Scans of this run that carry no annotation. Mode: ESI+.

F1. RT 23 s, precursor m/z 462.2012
96.9215	50
104.9900	45
112.8936	160
114.8913	89
134.0175	64
178.9533	39
186.9947	80
262.9208	69
268.9955	42
286.7669	93
298.0261	177
306.7391	58
320.8822	39
322.7117	86
330.1572	67
344.1750	241
380.0793	64
380.1656	57
380.8428	71
401.9915	59
445.1235	62
462.2024	1000

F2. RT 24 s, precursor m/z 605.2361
112.8950	62
136.9387	54
202.9689	36
218.9424	26
260.9265	78
275.1174	19
276.9005	204
284.9722	89
292.8739	24
300.9467	64
309.1205	35
316.9193	22
321.1151	22
358.9056	26
424.9347	58
440.9066	181
441.9115	30
464.9526	31
506.9368	59
522.9090	130
561.2422	33
605.2347	1000

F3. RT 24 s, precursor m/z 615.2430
112.8954	73
136.9388	93
186.9944	59
204.9670	98
220.9412	58
268.9977	167
276.8969	70
284.9721	199
286.9695	311
292.8727	109
294.8714	91
315.1331	127
316.9167	76
334.8927	67
434.8334	67
450.9761	419
472.8523	96
495.0197	61
524.2046	110
532.9809	173
597.2318	397
615.2389	1000

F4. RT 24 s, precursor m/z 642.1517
112.8971	47
136.9392	82
202.9701	47
218.9423	53
234.9163	52
265.9947	78
276.8997	45
292.8754	117
294.8709	79
300.9441	91
316.9239	89
398.9286	42
459.8766	56
464.9532	56
520.1155	47
522.9020	55
538.8776	48
546.9474	73
569.1228	50
582.2441	50
606.2261	43
642.1546	1000

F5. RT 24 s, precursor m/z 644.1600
136.9394	266
202.9687	85
218.9422	304
234.9189	69
284.9710	204
292.8737	136
300.9454	559
316.9194	242
366.9694	61
382.9471	134
398.9184	76
448.8107	103
448.9734	95
464.9491	434
480.9261	412
546.7861	113
546.9545	417
562.9263	311
585.1490	86
616.1741	44
642.1450	48
644.1694	1000

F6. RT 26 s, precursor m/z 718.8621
112.8949	109
136.9394	122
218.9424	143
276.9005	297
292.8754	526
300.9455	241
316.9208	158
398.9213	78
440.9064	219
456.8800	365
464.9515	84
472.8543	110
480.9253	74
522.9072	149
538.8843	445
554.8581	333
562.9281	87
620.8835	271
636.8594	157
659.1523	136
675.0941	74
718.8647	1000

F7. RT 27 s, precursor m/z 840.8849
136.9400	115
218.9431	202
234.9176	76
284.9723	76
300.9456	358
316.9201	433
382.9494	99
398.9222	181
464.9507	280
480.9253	557
496.9001	232
546.9543	87
562.9296	578
578.9009	312
644.9326	172
660.9045	481
676.8770	114
742.9076	376
743.0834	79
758.8822	80
781.0446	83
840.8860	1000

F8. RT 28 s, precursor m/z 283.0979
119.0487	63
139.0379	59
153.0543	58
181.0854	1000
198.0768	40
211.0836	41
213.1016	58
223.0952	548
226.0752	89
240.0864	49
241.0968	257
255.1127	67
265.1424	81

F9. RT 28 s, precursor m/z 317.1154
136.9398	984
218.9429	433
234.9156	173
299.1388	212
317.1146	1000

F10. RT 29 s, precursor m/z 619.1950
307.0827	24
323.0739	11
333.0608	44
335.0796	15
351.0732	182
409.1619	18
521.2169	14
537.1929	8
537.2578	10
575.2023	109
601.1895	15
619.1925	1000

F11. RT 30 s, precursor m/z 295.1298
107.0869	123
114.8962	182
128.9526	135
133.1027	147
136.9400	186
149.0227	406
157.0491	128
158.0521	221
161.0964	108
162.1001	152
179.1065	91
182.0838	138
203.0866	145
204.0924	182
213.0889	99
221.1164	311
225.1037	191
239.1302	158
253.1037	162
277.1848	170
277.2175	591
295.1321	1000

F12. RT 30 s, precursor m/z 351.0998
101.0619	22
104.9913	65
112.9002	23
121.0616	36
123.0801	12
133.1043	25
151.0765	20
179.1046	15
186.9958	166
189.1306	30
221.1353	24
268.9972	207
269.1109	36
274.9861	18
280.1796	36
297.1819	47
315.1964	10
315.2295	14
333.1740	60
333.2101	40
333.2449	10
351.0987	1000

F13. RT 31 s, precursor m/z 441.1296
185.0546	6
210.0672	8
228.1877	6
277.0837	44
297.2220	7
298.9581	22
311.1226	13
325.2106	10
359.0113	8
359.0675	9
359.1303	5
359.1557	13
359.1838	5
380.9541	22
381.1413	17
381.1592	6
405.3080	9
423.2175	6
423.2365	10
423.2901	6
441.1294	1000

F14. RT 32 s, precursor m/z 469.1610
187.1495	7
215.1023	6
229.1171	6
332.1534	6
349.1735	10
387.0451	8
387.1474	12
387.2075	7
396.1033	10
409.1091	17
409.1595	109
423.3206	17
425.0239	6
433.2802	7
433.3332	7
434.3120	7
451.1360	29
451.2819	18
451.3237	39
452.1646	44
467.6595	11
469.1590	1000

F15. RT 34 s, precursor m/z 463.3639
88.1137	733
376.2582	165
463.3625	1000

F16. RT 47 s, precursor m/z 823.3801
409.1747	208
437.1935	1000
823.3776	353

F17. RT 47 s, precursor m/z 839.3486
425.1476	405
453.1669	1000
839.3506	198

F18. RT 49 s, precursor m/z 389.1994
175.0152	130
176.0177	112
177.0187	100
220.9703	28
233.0799	33
263.0137	28
276.0704	78
277.0711	73
331.1321	27
332.0717	29
332.1342	193
333.1347	642
372.3175	77
389.1981	1000

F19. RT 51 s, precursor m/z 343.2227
105.0339	250
163.0746	1000
343.2230	232

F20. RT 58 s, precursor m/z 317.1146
98.9805	32
147.0801	52
183.1111	44
196.9145	30
196.9487	60
197.1304	30
204.1852	61
214.9534	31
234.9646	33
235.1680	33
246.2325	50
249.2211	34
256.9641	496
257.1423	95
257.1914	101
268.2102	105
274.9781	187
282.2135	72
282.2496	360
299.1953	167
300.2601	299
317.1140	1000

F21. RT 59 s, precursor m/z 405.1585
175.0155	259
231.0751	50
293.0317	232
331.1309	60
332.1345	173
345.2328	51
349.0959	1000
369.2766	42
373.2387	42
387.3250	65
388.1964	152
405.1588	627

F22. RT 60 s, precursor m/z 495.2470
59.0677	8
88.1131	33
95.0846	13
184.0725	98
185.0728	31
283.1128	12
331.1546	17
353.1093	13
374.9338	7
389.3352	27
391.2513	10
407.3493	7
408.2456	17
409.1740	51
417.3336	7
435.1538	11
437.3720	14
459.3578	17
477.2285	8
477.3139	15
477.3912	11
495.2481	1000

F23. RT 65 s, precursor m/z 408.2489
57.0727	42
85.0646	16
89.0631	33
133.0831	46
149.0319	14
195.1218	85
222.1237	35
223.1056	97
288.1715	50
306.1807	163
324.1947	32
348.1548	148
372.2274	203
390.2353	289
391.2773	58
391.3387	97
408.2493	1000

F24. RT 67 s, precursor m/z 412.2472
55.0565	46
83.0874	111
100.1123	1000
102.1301	55
320.2644	69
356.1536	44
359.2564	132
359.2949	179
376.2916	45
377.2612	45
377.3027	163
395.3078	61
412.2464	495

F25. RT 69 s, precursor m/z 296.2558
121.0283	65
149.0225	1000
205.0839	165
240.0784	42
279.1612	60
296.2542	603

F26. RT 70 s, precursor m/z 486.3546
88.1124	792
100.1137	64
235.0949	44
321.2701	57
383.1099	121
387.3577	38
399.2492	214
401.1217	64
405.3727	90
415.3517	116
415.3682	39
433.3656	184
451.3791	122
468.3743	55
469.1843	180
469.3865	97
486.3537	1000

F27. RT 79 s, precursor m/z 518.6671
184.0739	405
312.2595	67
436.9503	159
459.2342	1000
501.3942	510

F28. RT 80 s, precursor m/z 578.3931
104.1086	44
184.0724	191
502.3274	61
520.3392	1000
578.3947	143

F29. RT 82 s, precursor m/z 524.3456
125.0003	49
184.0735	252
195.0024	42
401.2648	70
463.2200	212
481.2327	1000
506.3422	46
524.3515	549

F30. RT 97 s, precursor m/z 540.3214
104.1064	62
327.2018	38
363.2912	33
413.7323	128
437.2026	818
468.3850	67
478.3255	45
481.1975	53
504.4081	68
510.7815	57
522.4189	237
523.4326	36
528.3463	80
540.3174	1000

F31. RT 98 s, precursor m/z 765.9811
459.2478	298
518.3214	1000
519.3227	168
765.9836	189

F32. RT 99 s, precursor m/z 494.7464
124.9993	71
184.0722	316
375.1814	1000
434.3825	133
435.1830	243
435.2036	44
449.1962	135
449.2171	45
453.1998	181
459.3773	227
464.2674	46
472.7612	92
477.3815	417
478.3409	232

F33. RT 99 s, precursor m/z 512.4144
89.0602	70
104.1052	73
124.9994	237
133.0857	153
166.0599	61
184.0726	676
257.2491	75
313.2744	140
327.1994	595
419.2582	51
441.3698	33
452.1644	50
470.1748	47
477.3892	34
478.3263	93
494.3945	28
495.3915	314
512.4134	1000

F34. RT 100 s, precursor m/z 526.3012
104.1073	184
124.9963	10
184.0717	138
186.0790	39
203.0049	78
206.0472	25
262.0830	69
277.2171	14
294.9050	15
327.1966	37
327.2241	10
370.1740	33
419.1839	35
459.2513	19
478.2643	63
483.2485	102
496.3395	19
508.2823	33
509.4034	29
518.3234	30
524.6165	66
526.3019	1000

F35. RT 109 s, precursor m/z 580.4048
184.0724	162
504.3431	60
522.3542	1000
580.4044	140

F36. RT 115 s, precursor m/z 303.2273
57.0738	12
95.0909	8
97.1025	23
135.1193	36
147.1156	70
173.1311	10
215.1838	17
218.1965	11
254.2154	37
285.2241	156
303.2253	1000

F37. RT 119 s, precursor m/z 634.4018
86.0989	15
184.0736	298
451.3113	46
533.3473	19
616.4015	33
634.4064	1000

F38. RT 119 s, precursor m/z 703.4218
133.0863	16
161.1161	6
184.0732	49
194.1186	22
194.1244	7
262.0859	12
325.2107	82
401.1989	13
425.2575	15
533.3181	19
540.2220	22
598.3572	12
621.4246	66
643.1595	6
643.2473	61
643.3099	18
643.3887	18
644.3591	31
657.2667	25
686.5132	19
686.5417	6
703.4197	1000

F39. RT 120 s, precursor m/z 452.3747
60.0848	11
69.0783	12
85.0300	54
89.0571	10
89.0678	15
133.0838	13
133.0979	7
144.1046	25
177.1113	8
195.1754	11
239.1478	162
273.2548	17
398.3524	20
399.3282	38
413.2118	16
416.3606	21
417.3331	45
435.3686	121
452.3722	1000

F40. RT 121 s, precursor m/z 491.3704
165.0316	14
183.0425	16
211.1307	182
221.1509	8
229.0045	18
239.1538	16
267.1899	13
275.2007	35
303.2297	64
379.1728	21
403.3552	32
413.3337	16
431.3366	11
431.3526	49
431.3777	11
435.1663	65
435.2264	25
473.3609	55
491.3690	1000

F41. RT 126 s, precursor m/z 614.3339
104.1071	133
451.2190	304
473.2651	487
532.3349	1000
554.3206	140
561.4804	43
614.3392	687

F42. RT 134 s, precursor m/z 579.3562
301.1410	417
301.2109	1000
561.3960	44
561.4807	87
579.3528	495

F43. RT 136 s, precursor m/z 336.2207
295.1940	1000
313.2040	380
319.3056	50
331.2169	92

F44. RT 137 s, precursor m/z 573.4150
261.0418	14
279.0548	12
295.2075	8
311.2975	9
451.7267	8
453.1828	176
471.1945	67
513.1466	29
513.2272	12
513.2526	25
513.3253	41
531.3275	12
555.4381	49
571.6113	11
573.4152	1000

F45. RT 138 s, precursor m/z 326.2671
67.0575	73
69.0759	62
95.0504	58
98.9862	287
109.0983	31
151.0263	55
174.9926	320
215.0247	87
227.0859	45
250.9996	164
251.0503	71
266.1904	49
285.1669	76
285.2365	437
303.2612	52
308.2613	733
326.2700	1000

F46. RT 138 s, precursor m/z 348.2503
57.0697	13
113.0592	14
176.9899	39
185.9591	12
203.1752	6
252.9977	10
286.8976	44
313.2666	15
331.0025	64
331.2857	24
332.9375	60
348.2495	1000

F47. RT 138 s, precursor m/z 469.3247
83.0837	13
391.3540	78
392.3586	37
406.3744	34
409.2575	31
415.3578	31
416.3586	154
433.3644	57
433.4042	8
434.3676	114
452.3799	78
469.3268	1000

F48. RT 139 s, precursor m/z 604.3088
146.9827	141
341.3042	108
487.2783	436
546.3510	949
569.3219	83
604.3090	1000

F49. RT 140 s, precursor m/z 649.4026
319.1994	104
393.1781	36
546.3517	32
589.1113	11
589.3936	56
589.4092	33
617.4765	234
617.4958	44
649.4051	1000

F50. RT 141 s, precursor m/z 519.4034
238.1497	11
239.1606	63
301.2108	24
303.2265	16
313.2813	17
315.2734	13
361.3068	13
377.2628	28
382.3010	18
405.2946	24
442.3253	15
459.2006	85
459.2478	74
459.2969	15
460.2489	105
460.2656	50
475.3744	68
475.4068	21
483.3788	16
501.4078	37
502.3579	16
519.4000	1000

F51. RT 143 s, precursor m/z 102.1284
58.0674	48
60.0470	1000
60.0836	280
102.1293	867

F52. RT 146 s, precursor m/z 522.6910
86.0965	45
104.1079	249
124.9986	43
184.0728	1000
339.2872	64
403.2139	621
421.2026	42
445.2765	61
459.2161	56
460.2308	74
463.1389	45
463.2315	77
463.2878	45
469.4051	117
481.2208	94
487.4068	61
501.2975	46
504.3431	339
504.4109	175
505.3531	93
505.4225	74
506.3600	78

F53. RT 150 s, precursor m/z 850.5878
465.2343	140
487.2770	141
546.3527	564
568.3347	76
844.5756	23
850.5900	1000

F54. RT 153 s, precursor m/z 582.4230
184.0729	108
337.0238	64
393.0873	40
394.0900	61
441.7639	73
470.1213	85
506.3604	58
524.3703	1000
525.1793	70
526.1828	426
582.4235	158

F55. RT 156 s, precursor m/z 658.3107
528.1899	49
529.1899	63
582.2494	67
583.2477	71
584.2531	159
585.2539	302
637.3046	70
638.3099	156
639.3105	171
640.3153	116
641.3160	1000
658.3152	86

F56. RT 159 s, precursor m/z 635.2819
413.0513	537
469.1279	115
579.2161	382
617.4423	263
635.2884	1000

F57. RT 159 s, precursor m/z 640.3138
339.0286	25
395.0912	24
527.1870	61
528.1891	103
583.2484	121
584.2515	436
640.3140	1000

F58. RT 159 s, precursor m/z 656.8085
525.1796	82
527.1852	72
528.1871	66
581.2418	376
582.2463	103
583.2469	232
584.2498	334
637.3047	938
638.3091	235
639.3105	275
640.3133	1000
654.3331	138
656.8092	179

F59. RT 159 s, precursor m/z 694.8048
59.0624	413
525.1805	81
581.2427	469
637.3030	1000
638.3119	105
656.2788	161
656.7842	49
665.2820	67
686.2875	203
686.7904	164
694.8057	437

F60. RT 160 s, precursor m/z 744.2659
659.2853	840
700.2802	104
744.2622	1000

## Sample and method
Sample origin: Homo sapiens
Preparation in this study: Serum lipid extraction.
Clinical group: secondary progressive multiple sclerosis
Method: LC-QTOF positive mode
Material: serum
Data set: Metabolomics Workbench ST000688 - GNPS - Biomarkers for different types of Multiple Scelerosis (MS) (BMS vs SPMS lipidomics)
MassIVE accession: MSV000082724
